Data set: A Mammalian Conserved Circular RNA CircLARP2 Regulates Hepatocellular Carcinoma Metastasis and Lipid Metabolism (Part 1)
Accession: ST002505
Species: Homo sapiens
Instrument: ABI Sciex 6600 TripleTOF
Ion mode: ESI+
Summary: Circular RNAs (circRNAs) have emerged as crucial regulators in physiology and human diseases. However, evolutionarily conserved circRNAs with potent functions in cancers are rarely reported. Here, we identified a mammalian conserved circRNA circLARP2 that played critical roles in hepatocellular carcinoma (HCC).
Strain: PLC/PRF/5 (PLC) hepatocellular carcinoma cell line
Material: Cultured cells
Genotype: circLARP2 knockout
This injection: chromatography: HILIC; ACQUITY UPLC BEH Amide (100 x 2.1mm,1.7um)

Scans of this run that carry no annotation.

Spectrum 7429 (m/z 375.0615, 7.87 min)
strong (>30%): 70.062 76.037 81.033 116.013 130.048 144.010 156.048 162.016 162.025 175.119 179.053 246.180 260.083
medium (5-30%): 53.037 71.069 76.017 142.039 143.999 147.118 199.105 211.116 214.102 229.138 246.141 260.169 271.084 330.177 358.175 358.207

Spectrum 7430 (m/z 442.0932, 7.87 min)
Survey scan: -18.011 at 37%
strong (>30%): 96.043 122.027 122.059 148.055 157.057 174.023 198.018 210.025 223.070 244.112 254.074 267.032 285.034 292.097 292.117 295.073 295.093 303.063

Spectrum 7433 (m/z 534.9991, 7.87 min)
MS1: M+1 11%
strong (>30%): 176.992 292.989 355.073
medium (5-30%): 70.066 96.052 127.032 145.048 177.011 177.026 177.035 209.004 211.022 216.016 231.033 231.046 243.042 274.954 274.982 292.963 324.049 355.049 355.110 356.175 373.207 406.126 409.082 421.103 466.105 484.118 491.162

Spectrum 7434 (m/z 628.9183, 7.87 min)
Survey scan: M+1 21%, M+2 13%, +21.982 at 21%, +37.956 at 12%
strong (>30%): 336.950
medium (5-30%): 314.962 512.933

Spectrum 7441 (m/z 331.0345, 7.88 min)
strong (>30%): 84.042 112.022 114.036 130.029 169.058 215.045
medium (5-30%): 73.007 76.018 76.036 81.060 85.006 86.002 102.037 113.028 116.012 118.027 123.054 125.068 125.084 140.020 141.045 141.065 143.024 151.049 158.020 162.020 187.051 233.054 233.071

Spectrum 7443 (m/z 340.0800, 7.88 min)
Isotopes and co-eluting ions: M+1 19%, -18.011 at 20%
strong (>30%): 84.043 131.043 155.082 181.056
medium (5-30%): 44.049 44.052 67.046 76.042 85.033 85.047 97.026 99.045 102.050 110.062 113.037 123.050 125.074 126.052 128.076 130.045 136.053 138.065 142.054 145.053 153.063 158.020 182.061 193.017 193.035 199.065 199.077 211.074 241.088 256.072 256.096 262.956

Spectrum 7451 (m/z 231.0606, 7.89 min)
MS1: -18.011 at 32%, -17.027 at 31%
strong (>30%): 70.027 70.065 84.081 107.054 149.073

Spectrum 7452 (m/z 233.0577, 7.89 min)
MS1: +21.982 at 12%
strong (>30%): 112.024 125.068
medium (5-30%): 56.046 58.991 68.046 74.062 78.034 80.044 84.042 85.014 86.009 86.984 95.059 97.072 100.023 102.050 107.046 114.033 125.082 130.026 132.014 151.053 153.063 160.078 161.082 162.074 162.090 169.054

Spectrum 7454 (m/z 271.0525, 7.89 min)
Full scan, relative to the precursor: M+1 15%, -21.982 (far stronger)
strong (>30%): 110.072
medium (5-30%): 70.065 88.034 93.044 134.041

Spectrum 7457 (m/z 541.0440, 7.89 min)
strong (>30%): 249.073
medium (5-30%): 134.040 189.048 214.028 231.061 381.077 466.109
weak (<5%): 70.065 72.081 88.035 134.054 161.048 161.059 171.070 179.053 203.044 213.048 214.040 214.048 438.118 484.097 484.112 541.045

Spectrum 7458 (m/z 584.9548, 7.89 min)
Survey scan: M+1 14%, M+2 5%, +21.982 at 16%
strong (>30%): 176.995 292.978
medium (5-30%): 274.966 274.983 370.995

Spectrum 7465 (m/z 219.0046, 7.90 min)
strong (>30%): 44.050 58.067 65.040 84.046 84.082 85.026 93.025 100.070 114.087 121.021 136.931 146.055
